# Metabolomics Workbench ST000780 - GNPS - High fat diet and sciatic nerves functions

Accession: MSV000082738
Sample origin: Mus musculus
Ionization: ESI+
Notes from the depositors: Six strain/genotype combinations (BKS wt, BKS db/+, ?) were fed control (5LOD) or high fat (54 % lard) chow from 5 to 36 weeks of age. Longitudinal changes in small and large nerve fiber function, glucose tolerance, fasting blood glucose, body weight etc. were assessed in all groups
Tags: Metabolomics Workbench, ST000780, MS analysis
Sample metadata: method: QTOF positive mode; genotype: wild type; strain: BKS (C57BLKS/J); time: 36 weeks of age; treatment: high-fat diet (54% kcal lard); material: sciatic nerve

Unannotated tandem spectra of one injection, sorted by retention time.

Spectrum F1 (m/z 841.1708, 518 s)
125.000 2
184.074 100
634.643 3
654.606 10
657.570 3
657.628 9
658.579 2
659.650 3
660.661 27
661.664 9
678.675 30
679.675 11
683.582 6
683.617 2
778.603 20
781.578 4
781.622 13
782.571 3
782.643 3
807.580 8
815.693 55
816.691 5
818.660 5
819.656 4
823.703 4
837.676 100
838.685 6
841.176 45

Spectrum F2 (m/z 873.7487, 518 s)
184.074 33
185.076 9
186.078 5
292.300 7
646.651 5
658.647 26
660.665 3
676.657 36
688.627 13
694.665 9
815.695 54
838.708 100
856.719 52
870.902 2

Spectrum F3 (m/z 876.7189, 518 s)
184.074 14
689.639 7
690.643 12
691.648 69
697.689 2
818.664 100
841.719 10
859.729 8

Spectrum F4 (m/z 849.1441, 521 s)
124.999 7
184.073 100
185.076 36
186.079 36
187.079 10
504.330 8
504.347 16
556.338 7
562.433 14
563.423 10
661.612 21
661.642 12
662.620 10
663.619 23
664.636 6
678.995 12
794.585 11
815.719 8
819.655 7
830.678 8
830.713 13
831.639 12
831.699 14
844.657 16
844.695 14
845.681 14
845.711 8
846.688 81

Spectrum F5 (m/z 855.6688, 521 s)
184.074 26
683.595 8
713.639 2
714.645 46
807.585 13
817.712 3
838.710 3
839.689 5
840.696 3
844.676 100
845.676 10
855.675 96

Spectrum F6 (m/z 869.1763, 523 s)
146.982 5
184.073 78
185.075 4
504.344 4
661.606 3
662.617 3
663.617 4
683.594 8
684.596 9
685.601 12
686.601 3
687.625 2
709.610 8
710.612 6
807.583 12
808.589 11
809.592 18
810.598 4
833.605 11
834.607 9
844.674 87
845.680 72
866.658 100
867.660 93
869.178 48

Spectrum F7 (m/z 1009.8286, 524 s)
184.073 14
306.280 9
308.295 14
310.309 2
587.538 10
589.553 6
726.537 3
815.697 100
992.799 32

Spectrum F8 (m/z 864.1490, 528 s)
184.075 2
476.310 1
504.341 5
505.344 2
562.399 1
562.424 3
563.411 1
590.456 1
591.454 1
649.682 1
661.618 2
679.501 1
679.974 1
680.626 1
688.639 1
689.646 2
690.638 1
693.988 2
804.614 1
805.563 1
805.651 1
824.554 1
834.621 1
835.673 1
844.669 2
845.671 2
845.715 1
864.154 100

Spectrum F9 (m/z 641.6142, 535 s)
341.305 28
606.550 12
607.566 100
608.569 3
625.581 3

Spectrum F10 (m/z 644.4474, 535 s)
341.306 20
342.309 33
343.312 23
607.566 10
608.568 22
609.569 100
611.188 4
627.582 5

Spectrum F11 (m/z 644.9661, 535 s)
341.305 12
342.309 22
343.312 16
607.565 6
608.569 5
609.569 100
610.578 3
627.581 3

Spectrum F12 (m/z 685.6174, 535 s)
59.063 100
60.066 14
341.305 10
342.315 6
355.065 2
411.328 11
578.519 2
579.514 4
580.528 15
607.566 60
608.566 84
625.557 2
647.547 20
647.575 8

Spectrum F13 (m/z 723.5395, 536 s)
323.224 31
341.235 4
379.251 3
397.263 2
607.495 2
663.520 36
681.497 1
705.690 1
706.507 3
721.214 1
723.539 100

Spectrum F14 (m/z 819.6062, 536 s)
116.968 5
184.073 12
185.076 2
195.036 100

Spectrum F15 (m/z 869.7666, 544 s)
146.982 3
184.074 100
185.078 3
664.628 3
686.612 11
689.643 6
697.602 3
711.627 4
807.592 7
809.605 3
810.604 24
811.668 4
821.597 7
835.616 6
843.738 4
844.676 40
845.677 8
846.691 6
858.690 62
859.692 5
865.710 9
866.654 56
867.658 8

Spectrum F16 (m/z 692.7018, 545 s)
59.063 14
184.074 3
266.288 2
368.394 3
577.516 85
616.632 4
634.638 3
634.677 2
675.489 3
692.699 100

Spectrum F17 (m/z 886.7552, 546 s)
184.073 22
185.076 5
339.289 40
425.399 52
689.641 100
706.699 2
707.653 27
828.664 2
868.746 11
869.716 5
883.864 2

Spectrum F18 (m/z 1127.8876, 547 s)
324.252 4
326.268 4
352.283 27
603.530 4
605.554 6
659.575 2
659.604 2
661.610 100
687.622 12
689.641 12
872.724 4
873.687 3
1110.849 92
1127.895 22

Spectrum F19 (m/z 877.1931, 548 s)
146.983 4
184.073 82
185.077 24
186.078 19
187.082 5
504.352 5
689.649 8
690.650 14
691.650 32
692.646 10
692.675 4
697.607 8
698.615 6
711.623 5
712.634 9
819.666 4
821.591 12
822.590 6
822.623 5
835.612 8
836.619 11
858.697 100
859.699 81
860.702 6
872.709 98
873.715 100
874.713 10
877.191 62

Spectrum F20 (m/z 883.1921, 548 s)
184.074 22
689.644 2
711.626 8
835.618 14
870.695 10
871.702 9
872.711 100
873.711 42
874.718 38
875.718 27
876.702 2
876.732 5
883.191 6

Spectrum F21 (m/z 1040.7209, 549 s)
184.073 7
845.684 3
846.692 100
872.706 14
1022.844 4
1023.858 6
1040.720 32

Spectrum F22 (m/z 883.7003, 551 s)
184.073 12
689.642 2
711.624 8
835.617 13
872.708 100
873.710 7
883.701 14

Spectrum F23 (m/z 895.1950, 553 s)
146.982 14
184.073 5
689.642 26
690.647 10
711.624 79
712.628 38
835.616 100
836.619 73
872.708 6
873.712 8
874.714 4
891.814 4
892.818 4
895.194 41

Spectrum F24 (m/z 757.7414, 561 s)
83.085 1
100.113 30
184.072 3
264.271 1
337.234 1
337.244 3
338.251 2
577.582 1
675.590 14
697.589 8
739.598 2
739.629 6
755.179 1
757.740 100

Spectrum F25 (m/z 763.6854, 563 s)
59.063 36
184.074 100
185.076 26
186.079 6
339.286 8
423.388 8
463.376 6
464.388 11
465.381 4
465.405 10
466.399 15
490.406 15
492.406 16
494.432 6
520.457 9
574.491 13
575.495 9
576.518 13
576.536 11
578.523 14
602.515 4
648.598 20
681.625 26
681.666 7
687.620 10
687.656 4
746.622 5
761.193 12

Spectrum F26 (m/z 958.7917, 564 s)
184.073 3
239.234 1
285.243 4
313.275 6
383.284 1
401.284 4
439.330 1
495.438 2
504.343 1
523.471 12
541.491 2
551.508 2
590.455 1
718.706 1
859.699 7
871.694 2
895.692 2
898.648 4
899.717 3
899.746 3
900.731 46
958.790 100

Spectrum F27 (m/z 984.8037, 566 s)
184.074 1
239.245 1
265.252 1
285.243 6
311.259 2
313.274 11
339.292 1
373.272 1
383.276 1
401.293 1
409.295 2
427.308 3
521.460 1
523.474 15
541.487 1
549.484 5
551.508 3
577.516 1
584.562 1
612.603 1
711.546 1
717.678 2
790.621 2
924.671 1
926.741 2
949.767 1
966.829 1
984.805 100

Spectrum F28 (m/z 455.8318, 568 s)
125.002 3
163.016 4
321.211 100
322.216 2
339.220 10
407.319 17
455.834 35

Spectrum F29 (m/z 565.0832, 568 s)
116.970 3
195.036 25
268.949 3
310.997 4
329.008 11
353.045 3
371.055 100
565.079 8

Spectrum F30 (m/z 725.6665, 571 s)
59.063 87
100.115 20
120.962 8
195.046 16
338.277 26
339.282 27
340.310 9
423.358 25
424.349 25
425.379 12
425.414 9
426.360 12
426.399 22
427.398 13
427.410 17
428.407 28
605.542 27
606.541 15
606.573 33
627.529 68
649.610 33
666.476 9
682.477 19
689.637 9
690.632 100
707.712 51
708.480 9
708.635 8

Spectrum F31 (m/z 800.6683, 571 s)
184.074 6
252.270 2
264.268 15
282.281 2
412.422 2
590.585 6
602.585 29
604.614 3
620.596 39
638.601 4
638.642 3
659.597 10
685.609 9
740.483 3
782.645 100
783.579 3
783.687 3
800.657 80

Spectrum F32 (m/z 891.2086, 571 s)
184.073 37
185.076 4
504.340 4
591.486 2
591.510 2
689.644 3
703.662 3
711.628 9
712.626 4
725.646 6
726.641 8
835.616 13
836.613 3
849.636 9
850.637 7
872.707 100
873.712 81
874.714 5
883.888 3
886.724 85
887.729 81
891.206 57

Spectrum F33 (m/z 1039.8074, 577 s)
59.063 5
265.256 6
391.285 4
401.290 5
409.294 4
427.304 43
428.310 26
429.322 4
577.526 4
578.519 6
593.571 4
594.581 13
595.584 16
612.591 26
613.594 41
620.598 5
621.600 9
638.607 8
639.612 13
641.626 7
740.605 4
844.683 5
845.677 38
976.852 4
986.759 4
1004.875 22
1021.875 100
1022.883 17

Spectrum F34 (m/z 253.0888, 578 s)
59.063 43
88.937 3
114.954 3
116.968 70
134.978 6
152.989 3
195.036 100
253.089 11

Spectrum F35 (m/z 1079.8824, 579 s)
264.269 2
600.572 3
602.584 7
618.581 3
620.597 6
1003.870 18
1021.880 4
1044.878 100
1062.889 46

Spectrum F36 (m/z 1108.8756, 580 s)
427.310 1
645.605 1
646.609 1
647.611 1
664.620 1
665.624 1
872.710 9
911.481 1
1002.878 1
1003.869 5
1020.885 1
1021.871 2
1021.915 1
1025.572 1
1032.879 2
1044.853 1
1048.823 1
1073.907 13
1090.895 2
1091.918 14
1108.875 100

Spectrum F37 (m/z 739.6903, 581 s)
59.063 22
265.250 2
282.271 1
339.289 9
369.370 1
425.401 12
438.349 1
438.380 1
440.385 3
465.371 1
466.369 1
466.392 1
466.413 1
494.425 2
523.504 1
552.502 1
689.644 20
737.370 1
739.687 100

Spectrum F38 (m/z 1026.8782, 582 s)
264.266 5
383.280 2
401.291 2
409.291 3
415.307 3
427.299 5
558.561 5
576.580 5
603.596 3
608.600 4
612.588 5
617.599 3
618.608 2
622.610 7
626.611 13
640.599 2
640.628 5
654.634 2
832.648 3
832.698 9
832.729 4
991.875 4
1002.863 12
1002.892 3
1008.865 72
1009.882 4
1020.871 4
1026.876 100

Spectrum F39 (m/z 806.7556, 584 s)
59.064 1
83.087 1
100.113 18
184.073 3
264.269 1
407.328 1
408.325 1
506.364 1
601.509 1
621.562 2
626.583 3
689.606 1
689.647 2
691.648 32
746.601 2
748.613 2
771.648 2
788.639 2
806.756 100

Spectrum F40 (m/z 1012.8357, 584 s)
265.252 1
285.243 1
311.256 2
313.273 14
339.287 2
341.306 2
401.289 2
409.294 3
427.307 4
429.320 2
549.490 4
551.502 16
577.515 6
579.536 1
594.574 1
612.590 3
622.612 1
640.620 2
711.592 3
738.628 2
739.626 5
818.666 2
832.797 1
850.817 3
977.802 1
994.863 1
995.869 4
1012.839 100

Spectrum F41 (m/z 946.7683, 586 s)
262.230 2
339.290 1
465.391 2
491.372 11
493.388 10
501.393 5
502.403 1
503.409 5
505.427 3
507.367 2
531.400 1
533.419 2
599.501 3
600.507 2
601.516 20
603.533 3
617.514 1
677.557 2
746.634 1
761.650 5
783.648 7
789.649 3
790.655 6
800.677 2
801.682 12
846.674 1
888.728 7
946.769 100

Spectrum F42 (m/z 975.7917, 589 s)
59.062 2
195.032 1
240.234 1
253.082 1
253.101 1
254.087 1
402.303 1
403.297 1
429.319 1
577.528 3
599.421 2
627.459 1
689.679 1
691.683 1
835.658 1
865.657 1
873.702 1
876.715 2
876.742 1
888.724 3
893.679 1
915.667 1
924.672 1
924.730 1
958.616 1
972.756 1
975.793 100

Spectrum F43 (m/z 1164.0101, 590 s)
602.586 10
620.597 10
717.586 3
1046.895 100
1064.905 13
1103.852 24
1164.006 84

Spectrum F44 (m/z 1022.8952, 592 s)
264.268 8
558.559 2
576.569 4
586.589 7
604.600 13
1004.877 100
1022.888 30

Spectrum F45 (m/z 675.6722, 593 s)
321.319 5
338.341 32
360.351 4
640.630 30
658.644 100
675.671 9

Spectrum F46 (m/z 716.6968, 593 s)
59.063 63
69.077 3
81.070 4
325.275 49
339.289 100
341.290 4
356.968 17
378.267 8
378.285 4
575.509 74
575.558 14
601.534 59
609.262 25
681.558 16
699.593 24
699.698 5

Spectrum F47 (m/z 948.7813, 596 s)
339.288 2
381.301 1
449.363 2
463.375 1
465.394 3
491.373 8
493.389 18
503.410 8
504.417 2
505.423 4
507.368 4
509.382 4
533.420 2
601.519 13
603.533 15
617.512 2
677.555 1
679.573 1
761.651 4
763.670 3
771.617 2
772.649 2
785.666 4
791.655 1
792.665 4
802.691 2
803.699 8
948.783 100

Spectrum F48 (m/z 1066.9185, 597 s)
239.237 5
264.269 3
383.280 5
401.290 12
429.320 3
602.586 4
604.601 2
620.596 9
622.612 22
630.617 10
638.605 5
640.621 56
648.627 29
666.638 11
668.654 2
872.709 11
1031.903 9
1048.906 100
1049.911 6
1066.915 58

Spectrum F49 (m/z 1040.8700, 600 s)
265.270 1
313.273 7
339.290 4
341.307 3
427.304 2
429.322 4
577.519 11
579.534 6
595.534 1
604.598 2
605.603 2
612.592 2
622.614 9
640.624 18
738.628 2
739.627 6
766.655 3
767.658 11
783.662 2
784.654 4
846.692 5
860.841 5
878.854 11
987.766 2
1005.867 2
1022.896 9
1023.892 9
1040.873 100

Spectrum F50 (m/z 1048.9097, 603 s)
195.036 7
196.039 1
252.269 1
264.269 6
586.592 1
602.587 4
604.601 2
612.604 1
618.619 2
620.594 1
630.616 15
632.631 4
648.625 6
766.652 2
792.667 4
1030.897 14
1045.532 1
1048.902 100

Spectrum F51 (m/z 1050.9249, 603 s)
264.269 4
265.272 1
427.305 2
586.591 1
604.600 4
606.617 13
614.621 2
622.614 2
624.628 32
630.612 1
631.620 3
632.630 11
634.648 2
649.634 1
650.642 10
652.657 4
794.670 1
1032.912 44
1050.916 100
